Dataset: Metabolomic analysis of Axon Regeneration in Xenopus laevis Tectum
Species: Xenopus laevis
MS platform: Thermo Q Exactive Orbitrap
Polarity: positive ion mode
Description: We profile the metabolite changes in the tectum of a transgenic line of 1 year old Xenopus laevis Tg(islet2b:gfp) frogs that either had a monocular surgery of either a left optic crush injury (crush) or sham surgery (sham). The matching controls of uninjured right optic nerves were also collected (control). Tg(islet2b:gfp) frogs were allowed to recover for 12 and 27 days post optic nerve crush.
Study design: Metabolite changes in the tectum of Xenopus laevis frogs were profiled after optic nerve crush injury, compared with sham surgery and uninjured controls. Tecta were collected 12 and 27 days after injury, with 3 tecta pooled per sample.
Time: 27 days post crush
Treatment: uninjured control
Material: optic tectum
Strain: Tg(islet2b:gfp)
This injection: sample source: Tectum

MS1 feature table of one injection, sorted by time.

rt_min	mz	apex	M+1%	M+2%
1.74	195.1222	6.5e5	-	-
1.74	564.3572	6.5e5	25	-
1.74	742.4480	6.4e5	38	32
1.74	472.3619	6.3e5	41	-
1.74	111.0917	6.0e5	-	-
1.74	270.2783	5.9e5	-	-
1.74	366.2910	5.9e5	20	24
1.74	641.3643	5.9e5	40	-
1.74	242.2835	5.8e5	-	-
1.74	313.3203	5.7e5	24	-
1.74	106.0458	5.6e5	-	-
1.74	497.2342	5.6e5	-	-
1.74	116.1070	5.5e5	-	-
1.74	198.0972	5.4e5	-	-
1.74	331.2080	5.4e5	-	-
1.74	509.2863	5.3e5	35	-
1.74	543.2469	5.3e5	35	52
1.74	675.3250	5.3e5	34	46
1.74	437.2343	5.3e5	-	-
1.74	173.0781	5.2e5	-	-
1.74	313.1974	5.2e5	-	-
1.74	537.3381	5.0e5	29	-
1.74	285.2892	4.9e5	-	-
1.74	233.0779	4.8e5	-	-
1.74	285.3272	4.8e5	-	-
1.74	685.3904	4.8e5	42	-
1.74	483.2470	4.8e5	32	26
1.74	371.0912	4.7e5	-	-
1.74	268.2110	4.7e5	-	-
1.74	416.2839	4.6e5	-	-
1.74	506.3228	4.6e5	43	46
1.74	338.2597	4.6e5	-	-
1.74	302.2834	4.6e5	-	-
1.74	270.3146	4.5e5	-	-
1.74	719.3512	4.5e5	40	38
1.74	330.3144	4.5e5	-	-
1.74	299.3049	4.4e5	-	-
1.74	114.1277	4.4e5	-	-
1.74	786.4745	4.4e5	39	-
1.74	527.2732	4.3e5	35	46
1.74	449.2859	4.3e5	25	-
1.74	516.3880	4.3e5	27	-
1.74	550.3490	4.3e5	-	-
1.74	250.2006	4.1e5	-	-
1.74	119.1178	4.0e5	-	-
1.74	434.2654	4.0e5	25	-
1.74	271.2736	3.9e5	-	-
1.74	428.3358	3.9e5	-	-
1.74	296.2423	3.8e5	-	-
1.74	462.2965	3.8e5	-	-
1.74	228.2316	3.7e5	-	-
1.74	280.2991	3.7e5	-	-
1.74	255.1559	3.7e5	-	-
1.74	97.0763	3.7e5	-	-
1.74	127.1228	3.6e5	-	-
1.74	342.3356	3.6e5	-	-
1.74	336.2732	3.5e5	-	-
1.74	172.1691	3.5e5	-	-
1.74	571.2992	3.5e5	-	-
1.74	258.2784	3.5e5	-	-
1.74	421.3159	3.5e5	-	-
1.74	91.0544	3.4e5	-	-
1.74	387.0858	3.4e5	-	-
1.74	146.9799	3.4e5	-	-
1.74	615.3253	3.3e5	31	31
1.74	752.5135	3.3e5	52	-
1.74	158.1536	3.2e5	-	-
1.74	251.1846	3.2e5	-	-
1.74	312.3615	3.2e5	-	-
1.74	560.4141	3.1e5	37	-
1.74	71.0820	3.1e5	-	-
1.74	374.3404	3.1e5	-	-
1.74	74.0958	3.1e5	-	-
1.74	186.1848	3.1e5	-	-
1.74	581.3643	3.0e5	-	-
1.74	94.0654	3.0e5	-	-
1.74	84.0641	3.0e5	-	-
1.74	481.2601	2.9e5	-	-
1.74	499.2207	2.9e5	-	-
1.74	242.2471	2.9e5	-	-
1.74	541.2604	2.9e5	-	-
1.74	400.3047	2.8e5	-	-
1.74	222.1693	2.8e5	-	-
1.74	405.2600	2.8e5	-	-
1.74	160.1328	2.8e5	-	-
1.74	465.2600	2.7e5	-	-
1.74	254.2835	2.7e5	-	-
1.74	156.0417	2.7e5	-	-
1.74	148.0964	2.7e5	-	-
1.74	449.3473	2.6e5	-	-
1.74	101.1075	2.6e5	-	-
1.74	82.0530	2.6e5	-	-
1.74	200.2003	2.5e5	-	-
1.74	214.2159	2.5e5	-	-
1.74	342.1009	2.4e5	-	-
1.74	150.1274	2.4e5	-	-
1.74	460.3102	2.4e5	-	-
1.74	495.0889	2.4e5	-	-
1.74	272.2939	2.4e5	-	-
1.74	393.2849	2.3e5	-	-
1.74	283.1742	2.3e5	-	-
1.74	183.1488	2.3e5	-	-
1.74	585.2868	2.3e5	-	-
1.74	165.1382	2.3e5	-	-
1.74	589.2702	2.2e5	-	-
1.74	129.1385	2.2e5	-	-
1.74	121.9743	2.2e5	-	-
1.74	181.1331	2.2e5	-	-
1.74	280.1900	2.1e5	-	-
1.74	340.3563	2.1e5	-	-
1.74	525.2864	2.1e5	-	-
1.74	195.1487	2.1e5	-	-
1.74	115.1230	2.1e5	-	-
1.74	328.3198	2.1e5	-	-
1.74	512.4143	2.1e5	-	-
1.74	405.0520	2.0e5	-	-
1.74	796.5396	2.0e5	-	-
1.74	342.2112	2.0e5	-	-
1.74	155.1539	2.0e5	-	-
1.74	504.3362	1.9e5	-	-
1.74	439.2209	1.9e5	-	-
1.74	703.3773	1.8e5	-	-
1.74	144.1380	1.8e5	-	-
1.74	252.1434	1.8e5	-	-
1.74	326.2525	1.8e5	-	-
1.74	659.3508	1.8e5	-	-
1.74	169.1695	1.8e5	-	-
1.74	773.4421	1.7e5	-	-
1.74	124.0755	1.7e5	-	-
1.74	468.3885	1.7e5	-	-
1.74	482.4037	1.7e5	-	-
1.74	526.4296	1.7e5	-	-
1.74	117.1022	1.7e5	-	-
1.74	350.1656	1.7e5	-	-
1.74	316.3201	1.7e5	-	-
1.74	424.3618	1.7e5	-	-
1.74	479.0937	1.7e5	-	-
1.74	97.0399	1.6e5	-	-
1.74	511.0838	1.6e5	-	-
1.74	438.3776	1.6e5	-	-
1.74	172.9794	1.6e5	-	-
1.74	425.2860	1.6e5	-	-
1.74	625.3900	1.6e5	-	-
1.74	206.1017	1.6e5	-	-
1.74	354.2837	1.5e5	-	-
1.74	340.2571	1.5e5	-	-
1.74	608.3831	1.5e5	-	-
1.74	90.0917	1.5e5	-	-
1.74	386.2371	1.5e5	-	-
1.74	140.0678	1.5e5	-	-
1.74	334.2860	1.4e5	-	-
1.74	394.3516	1.4e5	-	-
1.74	347.1296	1.4e5	-	-
1.74	830.4996	1.4e5	-	-
1.74	807.4030	1.4e5	-	-
1.74	141.1019	1.4e5	-	-
1.74	546.3983	1.4e5	-	-
1.74	347.1664	1.4e5	-	-
1.74	202.1796	1.3e5	-	-
1.74	277.0768	1.3e5	-	-
1.74	200.2367	1.3e5	-	-
1.74	874.5257	1.3e5	-	-
1.74	276.2678	1.3e5	-	-
1.90	233.2005	1.3e6	-	-
1.90	263.0881	1.2e6	18	-
1.90	305.1560	1.2e6	16	-
1.90	324.1501	1.2e6	19	-
1.90	217.1041	1.1e6	11	-
1.90	125.1072	1.0e6	-	-
1.90	256.1746	1.0e6	9	-
1.90	488.3565	9.8e5	25	-
1.90	261.1301	9.5e5	13	-
1.90	654.3957	9.4e5	-	-
1.90	273.1663	8.6e5	13	-
1.90	522.3176	8.5e5	-	-
1.90	118.0862	7.9e5	-	-
1.90	346.3093	7.8e5	25	-
1.90	328.2319	7.4e5	19	10
1.90	520.3311	7.3e5	27	-
1.90	228.2680	6.3e5	20	-
1.90	240.1798	6.2e5	10	-
1.90	365.1561	5.8e5	14	-
1.90	337.1453	5.5e5	17	-
1.90	444.3305	5.4e5	27	-
1.90	277.1132	5.0e5	-	-
1.90	318.2782	4.7e5	23	-
1.90	567.3471	4.4e5	-	-
1.90	296.2938	4.4e5	15	-
1.90	144.9818	4.4e5	-	-
1.90	597.3380	4.3e5	36	-
1.90	409.1821	4.3e5	23	-
1.90	132.0029	4.3e5	-	-
1.90	372.2579	4.2e5	15	-
1.90	708.4870	4.1e5	38	-
1.90	314.3043	4.1e5	21	-
1.90	270.2783	4.0e5	19	-
1.90	478.2916	4.0e5	37	36
1.90	132.1017	4.0e5	-	-
1.90	611.3732	4.0e5	-	-
1.90	326.3770	4.0e5	19	-
1.90	493.3120	4.0e5	-	-
1.90	308.2421	3.9e5	19	-
1.90	527.2730	3.8e5	-	-
1.90	553.3121	3.7e5	18	-
1.90	321.1299	3.7e5	20	-
1.90	277.1041	3.7e5	-	-
1.90	130.1588	3.6e5	-	-
1.90	212.1486	3.6e5	-	-
1.90	742.4479	3.6e5	-	-
1.90	631.2990	3.5e5	34	28
1.90	312.2886	3.5e5	22	-
1.90	141.1382	3.5e5	-	-
1.90	612.3663	3.5e5	-	-
1.90	587.2730	3.4e5	33	38
1.90	208.1174	3.4e5	-	-
1.90	472.3618	3.4e5	30	-
1.90	453.2082	3.4e5	-	-
1.90	146.0185	3.4e5	-	-
1.90	389.2560	3.4e5	-	-
1.90	509.2862	3.3e5	29	-
1.90	348.3250	3.3e5	26	-
1.90	87.0921	3.1e5	-	-
1.90	641.3642	3.1e5	40	-
1.90	416.2839	3.0e5	-	-
1.90	516.3879	3.0e5	-	-
1.90	313.1975	2.9e5	-	-
1.90	239.1481	2.9e5	-	-
1.90	215.1248	2.9e5	-	-
1.90	366.2910	2.8e5	30	24
1.90	483.2468	2.7e5	18	36
1.90	543.2468	2.7e5	23	26
1.90	205.0789	2.7e5	-	-
1.90	506.3230	2.6e5	33	-
1.90	368.4239	2.6e5	29	-
1.90	477.3083	2.5e5	-	-
1.90	285.3271	2.4e5	22	-
1.90	296.2423	2.4e5	-	-
1.90	313.3202	2.4e5	-	-
1.90	133.0758	2.4e5	-	-
1.90	449.2859	2.4e5	25	-
1.90	233.0779	2.4e5	-	-
1.90	675.3252	2.3e5	33	33
1.90	497.2343	2.3e5	-	-
1.90	299.3049	2.2e5	-	-
1.90	285.2892	2.2e5	-	-
1.90	462.2967	2.1e5	-	-
1.90	270.3146	2.1e5	-	-
1.90	342.3356	2.0e5	-	-
1.90	719.3512	2.0e5	39	41
1.90	371.0911	2.0e5	-	-
1.90	752.5132	2.0e5	-	-
1.90	198.0972	2.0e5	-	-
1.90	685.3904	2.0e5	-	-
1.90	119.1178	1.9e5	-	-
1.90	173.0780	1.9e5	-	-
1.90	195.1222	1.9e5	-	-
1.90	338.2597	1.9e5	32	-
1.90	271.2736	1.9e5	-	-
1.90	729.4164	1.9e5	-	-
1.90	97.0763	1.8e5	-	-
1.90	115.1230	1.8e5	-	-
1.90	146.9800	1.8e5	-	-
1.90	302.2833	1.8e5	-	-
1.90	560.4139	1.8e5	-	-
1.90	121.9743	1.8e5	-	-
1.90	268.2109	1.8e5	-	-
1.90	127.1228	1.8e5	-	-
1.90	550.3488	1.7e5	-	-
1.90	251.1846	1.7e5	-	-
1.90	465.2601	1.7e5	-	-
1.90	330.3144	1.7e5	-	-
1.90	312.3615	1.7e5	-	-
1.90	71.0820	1.6e5	-	-
1.90	336.2733	1.6e5	-	-
1.90	254.2834	1.6e5	-	-
1.90	499.2207	1.6e5	-	-
1.90	374.3406	1.6e5	-	-
1.90	541.2607	1.6e5	-	-
1.90	400.3045	1.5e5	-	-
1.90	763.3772	1.5e5	-	-
1.90	258.2783	1.5e5	-	-
1.90	569.3439	1.5e5	-	-
1.90	186.1848	1.5e5	-	-
1.90	434.2654	1.5e5	18	-
1.90	148.0964	1.5e5	-	-
1.90	172.1691	1.4e5	-	-
1.90	255.1559	1.4e5	-	-
1.90	91.0543	1.4e5	-	-
1.90	156.0417	1.4e5	-	-
1.90	425.2859	1.3e5	-	-
1.91	118.1226	4.6e5	-	-
1.91	203.1749	3.1e5	-	-
1.91	158.1535	1.8e5	-	-
1.93	95.0607	9.1e5	-	-
1.93	87.1002	8.2e5	-	-
1.93	69.0453	6.8e5	-	-
1.93	102.1279	5.5e5	-	-
1.93	153.1382	5.3e5	11	26
1.93	103.0949	4.5e5	-	-
1.93	81.0452	3.8e5	-	-
1.93	123.0790	3.4e5	-	-
1.93	116.1070	3.0e5	-	-
1.93	100.1123	2.9e5	-	-
1.93	111.0917	2.7e5	-	-
1.93	284.3378	2.6e5	-	-
1.93	81.9883	1.9e5	-	-
1.93	90.9770	1.8e5	-	-
1.93	94.0654	1.7e5	-	-
1.93	102.0552	1.6e5	-	-
1.93	114.1277	1.4e5	-	-
1.95	610.3697	1.4e6	-	-
1.95	566.3436	1.3e6	-	-
1.95	620.4348	1.2e6	-	-
1.95	476.3050	1.2e6	-	-
1.95	349.1821	9.6e5	20	-
1.95	139.1226	8.8e5	8	-
1.95	664.4608	8.1e5	38	9
1.95	393.2081	8.1e5	-	-
1.95	698.4218	7.1e5	40	-
1.95	196.2054	6.9e5	-	-
1.95	437.2343	5.5e5	24	-
1.95	182.1899	5.4e5	8	-
1.95	568.3405	5.1e5	-	-
1.95	655.3992	4.9e5	-	-
1.95	564.3571	4.5e5	-	-
1.95	656.3919	3.8e5	41	-
1.95	331.2080	3.7e5	-	-
1.95	537.3380	3.6e5	25	-
1.95	524.3145	2.8e5	23	-
1.95	571.2990	2.8e5	34	17
1.95	481.2603	2.7e5	29	-
1.95	242.2835	2.7e5	-	-
1.95	234.2039	2.5e5	-	-
1.95	581.3642	2.4e5	38	-
1.95	615.3250	2.2e5	-	-
1.95	786.4741	2.2e5	-	-
1.95	523.3209	2.1e5	20	30
1.95	608.3833	2.1e5	18	-
1.95	525.2865	1.9e5	-	-
1.95	494.3154	1.8e5	-	-
1.95	460.3100	1.7e5	-	-
1.95	625.3902	1.6e5	30	-
1.95	570.4558	1.6e5	-	-
1.95	613.3698	1.5e5	-	-
1.95	136.0614	1.4e5	-	-
1.95	573.4091	1.3e5	-	-
2.00	352.1812	9.0e5	-	-
2.00	113.1073	7.8e5	-	-
2.00	324.1500	5.3e5	-	-
2.09	116.1070	1.4e6	-	-
2.09	270.2782	1.3e6	14	-
2.09	553.3120	1.3e6	37	-
2.09	312.2886	1.3e6	-	-
2.09	87.1001	1.3e6	-	-
2.09	144.9818	1.3e6	-	-
2.09	631.2991	1.3e6	41	41
2.09	215.1248	1.3e6	-	-
2.09	587.2728	1.2e6	24	43
2.09	316.2109	1.2e6	14	-
2.09	141.1382	1.2e6	-	-
2.09	328.2318	1.2e6	16	-
2.09	233.0779	1.2e6	-	-
2.09	313.1974	1.2e6	13	-
2.09	641.3642	1.2e6	33	-
2.09	493.3119	1.2e6	31	-
2.09	314.3042	1.1e6	-	-
2.09	453.2081	1.1e6	20	-
2.09	393.2081	1.1e6	-	-
2.09	698.4218	1.1e6	35	26
2.09	277.1132	1.1e6	32	-
2.09	444.3305	1.1e6	25	-
2.09	543.2468	1.1e6	20	37
2.09	664.4609	1.1e6	32	-
2.09	326.3770	1.1e6	18	-
2.09	277.1040	1.1e6	-	-
2.09	478.2915	1.1e6	-	-
2.09	675.3251	1.0e6	38	27
2.09	95.0606	1.0e6	-	-
2.09	509.2859	1.0e6	-	-
2.09	208.1174	9.9e5	-	-
2.09	119.1178	9.5e5	-	-
2.09	212.1486	9.3e5	-	-
2.09	205.0788	9.1e5	-	-
2.09	527.2729	9.1e5	19	24
2.09	240.1798	9.1e5	-	-
2.09	520.3311	8.9e5	25	-
2.09	348.3250	8.9e5	21	-
2.09	196.2054	8.7e5	-	-
2.09	136.0615	8.6e5	-	-
2.09	130.1588	8.2e5	-	-
2.09	497.2344	8.1e5	-	-
2.09	449.2858	8.0e5	31	-
2.09	437.2343	7.9e5	-	-
2.09	331.2080	7.9e5	19	-
2.09	483.2467	7.9e5	23	29
2.09	368.4239	7.8e5	27	-
2.09	173.0780	7.8e5	-	-
2.09	146.9799	7.6e5	-	-
2.09	172.1691	7.6e5	-	-
2.09	195.1221	7.5e5	-	-
